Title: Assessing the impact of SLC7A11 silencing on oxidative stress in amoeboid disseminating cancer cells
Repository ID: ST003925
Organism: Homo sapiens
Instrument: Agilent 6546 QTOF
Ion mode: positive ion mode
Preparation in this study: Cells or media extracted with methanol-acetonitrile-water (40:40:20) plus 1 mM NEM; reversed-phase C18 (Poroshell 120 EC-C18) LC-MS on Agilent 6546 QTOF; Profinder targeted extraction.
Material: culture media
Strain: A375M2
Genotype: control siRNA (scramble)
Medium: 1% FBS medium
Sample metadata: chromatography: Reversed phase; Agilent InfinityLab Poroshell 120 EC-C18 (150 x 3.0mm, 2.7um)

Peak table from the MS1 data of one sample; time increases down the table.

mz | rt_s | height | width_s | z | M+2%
1525.356 | 455 | 1.4e4 | 10 | 1 | 41
225.122 | 455 | 1.2e4 | 6 | - | -
784.154 | 455 | 1.1e4 | 13 | - | -
114.000 | 455 | 1.1e4 | 9 | - | -
304.093 | 455 | 8.7e3 | 8 | - | -
118.016 | 455 | 7.6e3 | 11 | - | -
402.151 | 455 | 6.2e3 | 15 | - | -
684.184 | 456 | 3.6e4 | 8 | 1 | 15
276.142 | 456 | 3.4e4 | 5 | - | -
247.127 | 456 | 2.7e4 | 3 | - | -
131.037 | 456 | 2.4e4 | 8 | - | -
301.571 | 456 | 2.2e4 | 11 | 2 | -
148.063 | 456 | 1.9e4 | 10 | - | -
289.070 | 456 | 1.5e4 | 7 | - | -
262.040 | 456 | 1.5e4 | 9 | - | -
339.123 | 456 | 1.5e4 | 9 | - | -
118.085 | 456 | 1.2e4 | 6 | - | -
262.076 | 456 | 1.1e4 | 12 | - | -
101.055 | 456 | 1.1e4 | 9 | - | -
214.072 | 456 | 1.1e4 | 12 | - | -
184.095 | 456 | 8.3e3 | 9 | - | -
293.058 | 456 | 6.8e3 | 11 | - | -
341.092 | 457 | 4.3e4 | 12 | 2 | -
434.124 | 457 | 4.2e4 | 12 | 1 | -
247.053 | 457 | 2.6e4 | 11 | 2 | -
133.052 | 457 | 2.3e4 | 11 | - | -
279.568 | 457 | 1.9e4 | 10 | 2 | -
556.130 | 457 | 1.9e4 | 10 | 1 | -
333.590 | 457 | 1.9e4 | 10 | 2 | -
428.091 | 457 | 1.5e4 | 10 | - | -
614.166 | 457 | 1.2e4 | 10 | - | -
112.049 | 457 | 8.6e3 | 7 | - | -
185.037 | 457 | 8.3e3 | 8 | - | -
261.073 | 457 | 8.2e3 | 9 | - | -
114.036 | 457 | 8.1e3 | 11 | - | -
182.060 | 457 | 7.4e3 | 5 | - | -
212.007 | 457 | 6.7e3 | 11 | - | -
1506.377 | 457 | 6.6e3 | 7 | 1 | -
597.155 | 457 | 6.2e3 | 10 | - | -
537.132 | 458 | 4.7e4 | 10 | 1 | 13
745.355 | 458 | 4.0e4 | 4 | - | -
102.054 | 458 | 3.5e4 | 12 | - | -
741.205 | 458 | 3.2e4 | 10 | 1 | -
473.094 | 458 | 3.0e4 | 10 | - | -
509.137 | 458 | 2.6e4 | 10 | 1 | -
1487.910 | 458 | 2.5e4 | 7 | 1 | 24
134.048 | 458 | 2.1e4 | 10 | - | -
364.095 | 458 | 1.6e4 | 11 | 2 | -
906.259 | 458 | 1.5e4 | 10 | 1 | 23
294.066 | 458 | 1.4e4 | 11 | - | -
1486.409 | 458 | 1.3e4 | 8 | - | -
310.588 | 458 | 1.2e4 | 10 | - | -
489.119 | 458 | 1.2e4 | 10 | - | -
112.020 | 458 | 9.8e3 | 12 | - | -
342.056 | 458 | 9.4e3 | 15 | - | -
342.092 | 458 | 9.1e3 | 9 | - | -
367.064 | 458 | 9.1e3 | 10 | - | -
324.116 | 458 | 8.9e3 | 10 | - | -
502.204 | 458 | 8.3e3 | 6 | - | -
292.050 | 458 | 8.1e3 | 11 | - | -
131.992 | 458 | 7.9e3 | 10 | - | -
321.059 | 458 | 7.2e3 | 10 | - | -
1575.386 | 458 | 6.8e3 | 7 | 2 | -
384.091 | 459 | 3.7e4 | 11 | 1 | -
231.042 | 459 | 3.1e4 | 7 | - | -
270.056 | 459 | 2.9e4 | 12 | 2 | -
145.052 | 459 | 2.0e4 | 11 | - | -
140.015 | 459 | 1.9e4 | 11 | - | -
165.024 | 459 | 1.9e4 | 10 | - | -
309.077 | 459 | 1.8e4 | 10 | - | -
272.122 | 459 | 1.7e4 | 15 | - | -
725.196 | 459 | 1.5e4 | 8 | - | -
429.085 | 459 | 1.2e4 | 11 | - | -
109.051 | 459 | 1.1e4 | 10 | - | -
478.094 | 459 | 8.7e3 | 10 | - | -
170.026 | 459 | 8.6e3 | 11 | - | -
349.606 | 459 | 7.1e3 | 9 | - | -
1498.404 | 459 | 6.7e3 | 7 | 2 | -
100.059 | 459 | 6.5e3 | 10 | - | -
156.064 | 460 | 4.9e4 | 12 | 1 | -
1663.371 | 460 | 1.1e4 | 10 | 1 | -
108.043 | 460 | 1.1e4 | 14 | - | -
372.107 | 460 | 1.0e4 | 11 | - | -
181.105 | 460 | 1.0e4 | 10 | - | -
233.057 | 460 | 9.2e3 | 13 | - | -
363.602 | 460 | 9.2e3 | 12 | - | -
214.023 | 460 | 9.0e3 | 7 | - | -
356.088 | 460 | 8.3e3 | 11 | - | -
619.167 | 460 | 6.1e3 | 9 | - | -
324.153 | 461 | 3.8e4 | 6 | 1 | -
398.249 | 461 | 3.6e4 | 6 | - | -
472.110 | 461 | 2.1e4 | 9 | 1 | 22
269.563 | 461 | 1.4e4 | 9 | - | -
272.159 | 461 | 1.3e4 | 6 | - | -
367.122 | 461 | 1.1e4 | 7 | - | -
278.069 | 461 | 1.0e4 | 11 | - | -
360.076 | 461 | 9.4e3 | 11 | - | -
252.168 | 461 | 6.5e3 | 9 | - | -
474.097 | 461 | 6.2e3 | 11 | - | -
351.200 | 462 | 4.9e4 | 6 | 1 | -
958.117 | 462 | 4.6e4 | 6 | 1 | 17
200.090 | 462 | 4.2e4 | 9 | - | -
783.158 | 462 | 1.9e4 | 13 | - | -
136.074 | 462 | 1.8e4 | 11 | - | -
227.137 | 462 | 1.8e4 | 10 | - | -
765.189 | 462 | 1.3e4 | 13 | - | -
418.223 | 462 | 1.1e4 | 6 | - | -
327.060 | 462 | 1.1e4 | 13 | - | -
383.592 | 462 | 9.5e3 | 7 | - | -
944.133 | 462 | 8.7e3 | 12 | - | -
369.210 | 462 | 8.5e3 | 5 | - | -
216.067 | 462 | 7.8e3 | 5 | - | -
379.194 | 462 | 7.7e3 | 7 | - | -
653.114 | 462 | 7.7e3 | 13 | - | -
181.059 | 462 | 7.6e3 | 11 | - | -
110.095 | 462 | 6.6e3 | 5 | - | -
138.090 | 462 | 6.6e3 | 4 | - | -
267.094 | 462 | 6.3e3 | 10 | - | -
411.184 | 463 | 3.4e4 | 7 | 1 | -
330.163 | 463 | 2.7e4 | 6 | - | -
155.080 | 463 | 2.6e4 | 10 | - | -
942.149 | 463 | 2.5e4 | 6 | 1 | -
150.057 | 463 | 2.4e4 | 5 | - | -
289.077 | 463 | 2.2e4 | 7 | - | -
279.098 | 463 | 2.1e4 | 6 | - | -
273.142 | 463 | 2.0e4 | 9 | - | -
788.170 | 463 | 1.4e4 | 6 | - | -
807.381 | 463 | 1.3e4 | 4 | - | -
1134.080 | 463 | 1.2e4 | 6 | - | -
188.090 | 463 | 1.2e4 | 5 | - | -
964.132 | 463 | 1.2e4 | 5 | - | -
133.030 | 463 | 1.1e4 | 5 | - | -
980.097 | 463 | 1.1e4 | 5 | - | -
104.052 | 463 | 1.1e4 | 5 | - | -
144.064 | 463 | 9.0e3 | 9 | - | -
410.555 | 463 | 8.6e3 | 5 | - | -
167.116 | 463 | 7.9e3 | 8 | - | -
284.158 | 463 | 7.4e3 | 5 | - | -
211.142 | 463 | 6.5e3 | 8 | - | -
996.064 | 463 | 6.5e3 | 5 | - | -
1156.059 | 463 | 6.3e3 | 5 | - | -
433.166 | 464 | 4.8e4 | 5 | 1 | 23
310.126 | 464 | 4.2e4 | 9 | - | -
294.103 | 464 | 2.9e4 | 8 | 1 | -
257.054 | 464 | 1.6e4 | 6 | - | -
352.145 | 464 | 1.6e4 | 10 | - | -
498.536 | 464 | 1.3e4 | 5 | - | -
168.064 | 464 | 9.1e3 | 9 | - | -
358.195 | 464 | 7.7e3 | 5 | - | -
367.146 | 464 | 7.7e3 | 8 | - | -
456.104 | 464 | 7.4e3 | 4 | - | -
301.081 | 464 | 7.0e3 | 5 | - | -
520.024 | 464 | 6.9e3 | 5 | - | -
295.125 | 465 | 2.9e4 | 6 | 1 | -
452.134 | 465 | 2.0e4 | 6 | - | -
384.111 | 465 | 1.9e4 | 5 | - | -
198.072 | 465 | 1.2e4 | 5 | - | -
199.053 | 465 | 1.1e4 | 5 | - | -
671.192 | 465 | 8.6e3 | 5 | - | -
374.902 | 465 | 7.6e3 | 6 | - | -
110.975 | 465 | 6.8e3 | 5 | - | -
376.891 | 465 | 6.4e3 | 6 | - | -
122.059 | 465 | 6.3e3 | 10 | - | -
277.077 | 466 | 4.5e4 | 7 | 1 | -
142.085 | 466 | 3.9e4 | 10 | - | -
213.121 | 466 | 3.8e4 | 8 | 1 | -
167.080 | 466 | 3.2e4 | 10 | - | -
390.879 | 466 | 3.2e4 | 7 | - | -
176.970 | 466 | 3.1e4 | 6 | - | -
426.100 | 466 | 2.6e4 | 5 | - | -
236.898 | 466 | 2.1e4 | 6 | - | -
102.925 | 466 | 1.9e4 | 6 | - | -
116.940 | 466 | 1.7e4 | 7 | - | -
313.137 | 466 | 1.6e4 | 4 | - | -
428.826 | 466 | 1.5e4 | 6 | - | -
477.108 | 466 | 1.4e4 | 4 | - | -
168.088 | 466 | 1.4e4 | 4 | - | -
198.939 | 466 | 1.4e4 | 7 | - | -
769.052 | 466 | 1.2e4 | 5 | - | -
180.928 | 466 | 1.2e4 | 5 | - | -
302.194 | 466 | 1.2e4 | 5 | - | -
153.101 | 466 | 1.2e4 | 9 | - | -
554.141 | 466 | 9.9e3 | 5 | - | -
277.114 | 466 | 8.2e3 | 7 | - | -
252.071 | 466 | 7.8e3 | 6 | - | -
477.006 | 466 | 7.8e3 | 4 | - | -
469.005 | 466 | 7.6e3 | 6 | - | -
633.207 | 466 | 7.5e3 | 24 | - | -
293.042 | 466 | 7.1e3 | 9 | - | -
566.841 | 466 | 6.6e3 | 8 | - | -
273.057 | 467 | 3.4e4 | 5 | 1 | -
122.070 | 467 | 3.3e4 | 5 | - | -
169.132 | 467 | 2.4e4 | 8 | 1 | -
285.079 | 467 | 2.1e4 | 8 | 1 | -
455.025 | 467 | 1.4e4 | 9 | - | -
311.127 | 467 | 1.4e4 | 8 | - | -
246.933 | 467 | 8.9e3 | 8 | - | -
140.949 | 467 | 8.9e3 | 5 | - | -
182.079 | 467 | 7.8e3 | 5 | - | -
186.074 | 467 | 7.0e3 | 8 | - | -
